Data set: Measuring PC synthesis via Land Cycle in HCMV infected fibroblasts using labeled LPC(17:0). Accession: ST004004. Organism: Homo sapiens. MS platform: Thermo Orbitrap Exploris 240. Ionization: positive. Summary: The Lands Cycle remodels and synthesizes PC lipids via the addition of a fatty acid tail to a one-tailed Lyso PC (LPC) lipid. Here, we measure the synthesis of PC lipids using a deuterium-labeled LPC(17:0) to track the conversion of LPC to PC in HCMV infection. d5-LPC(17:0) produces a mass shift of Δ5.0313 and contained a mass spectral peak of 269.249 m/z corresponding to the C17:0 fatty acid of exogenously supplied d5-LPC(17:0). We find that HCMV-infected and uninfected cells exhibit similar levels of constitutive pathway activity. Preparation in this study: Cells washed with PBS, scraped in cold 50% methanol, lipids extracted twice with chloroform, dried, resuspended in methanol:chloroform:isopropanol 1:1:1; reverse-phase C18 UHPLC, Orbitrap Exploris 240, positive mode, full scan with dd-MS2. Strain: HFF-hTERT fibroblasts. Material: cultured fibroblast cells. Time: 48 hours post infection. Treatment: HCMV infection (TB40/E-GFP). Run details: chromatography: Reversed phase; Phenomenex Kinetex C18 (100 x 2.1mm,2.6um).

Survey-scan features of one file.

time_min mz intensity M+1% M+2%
6.41 708.489 1.1e5 - -
6.42 395.350 3.0e5 - -
6.42 926.575 2.8e5 45 23
6.42 816.575 2.4e5 - -
6.42 1003.777 2.3e5 - -
6.42 760.584 1.6e5 55 -
6.42 878.619 1.6e5 55 -
6.42 869.514 1.5e5 59 -
6.42 900.601 1.4e5 - -
6.42 588.509 1.0e5 - -
6.42 828.570 9.9e4 - -
6.43 840.558 5.5e5 43 -
6.43 563.503 4.2e5 48 -
6.43 845.513 4.0e5 53 -
6.43 864.561 2.2e5 - -
6.44 433.331 2.3e5 - -
6.44 604.541 1.3e5 - -
6.44 854.693 1.0e5 - -
6.44 764.545 8.7e4 - -
6.45 907.531 1.1e6 52 20
6.45 625.519 5.7e5 43 -
6.45 885.549 5.3e5 54 18
6.45 755.617 4.3e5 52 -
6.45 823.531 3.0e5 48 -
6.45 804.574 2.0e5 62 -
6.45 692.513 1.9e5 - -
6.45 534.452 1.7e5 - -
6.45 809.531 1.5e5 66 -
6.45 817.579 1.2e5 - -
6.45 400.181 1.2e5 - -
6.45 867.497 1.1e5 - -
6.45 923.499 8.9e4 - -
6.45 986.669 8.2e4 - -
6.46 700.489 3.3e5 - -
6.46 929.513 3.2e5 54 -
6.46 635.484 1.2e5 - -
6.46 850.734 1.0e5 - -
6.47 421.285 3.4e5 - -
6.47 1195.766 2.3e5 67 24
6.47 734.569 1.1e5 45 -
6.49 683.538 9.4e5 40 10
6.49 819.512 5.6e5 46 -
6.49 959.750 4.9e5 55 -
6.49 437.360 4.2e5 18 -
6.49 634.481 3.5e5 - -
6.49 695.539 3.5e5 - -
6.49 876.669 2.7e5 58 -
6.49 397.368 2.6e5 - -
6.49 738.564 2.2e5 42 -
6.49 273.091 1.9e5 - -
6.49 421.365 1.9e5 - -
6.49 786.564 1.3e5 - -
6.49 399.383 1.2e5 - -
6.49 432.405 1.1e5 - -
6.49 578.499 1.1e5 - -
6.49 759.515 9.8e4 - -
6.49 1217.749 9.3e4 79 -
6.49 791.529 8.3e4 - -
6.50 849.549 6.9e5 55 17
6.50 723.540 5.7e5 46 -
6.50 757.538 4.2e5 - -
6.50 415.378 1.9e5 31 -
6.50 887.499 1.6e5 62 -
6.50 813.498 1.4e5 - -
6.50 755.595 1.0e5 - -
6.50 516.499 8.5e4 - -
6.50 746.569 8.5e4 - -
6.50 1051.691 8.3e4 - -
6.51 871.531 1.0e6 47 -
6.51 589.519 8.6e5 47 9
6.51 806.555 1.8e5 58 -
6.51 734.497 1.4e5 66 -
6.52 1026.693 9.7e5 57 19
6.52 893.512 2.2e5 89 -
6.52 840.576 1.8e5 50 -
6.52 933.548 1.4e5 - -
6.52 696.541 1.4e5 - -
6.52 781.611 1.1e5 - -
6.52 568.457 1.0e5 - -
6.54 914.575 7.5e5 52 -
6.54 1265.770 6.4e5 88 34
6.54 1048.675 6.1e5 65 27
6.54 1243.788 6.0e5 70 25
6.54 801.553 5.6e5 56 -
6.54 919.530 3.5e5 68 32
6.54 885.646 3.3e5 65 -
6.54 640.587 2.8e5 48 -
6.54 699.541 2.6e5 56 -
6.54 662.476 2.6e5 42 -
6.54 764.579 2.5e5 - -
6.54 1260.815 2.3e5 85 -
6.54 637.519 2.1e5 - -
6.54 467.494 1.8e5 - -
6.54 694.562 9.3e4 - -
6.55 711.588 3.4e5 46 -
6.55 803.598 2.5e5 - -
6.55 928.590 2.4e5 69 -
6.55 240.269 2.2e5 - -
6.55 502.352 1.9e5 - -
6.55 844.611 1.5e5 - -
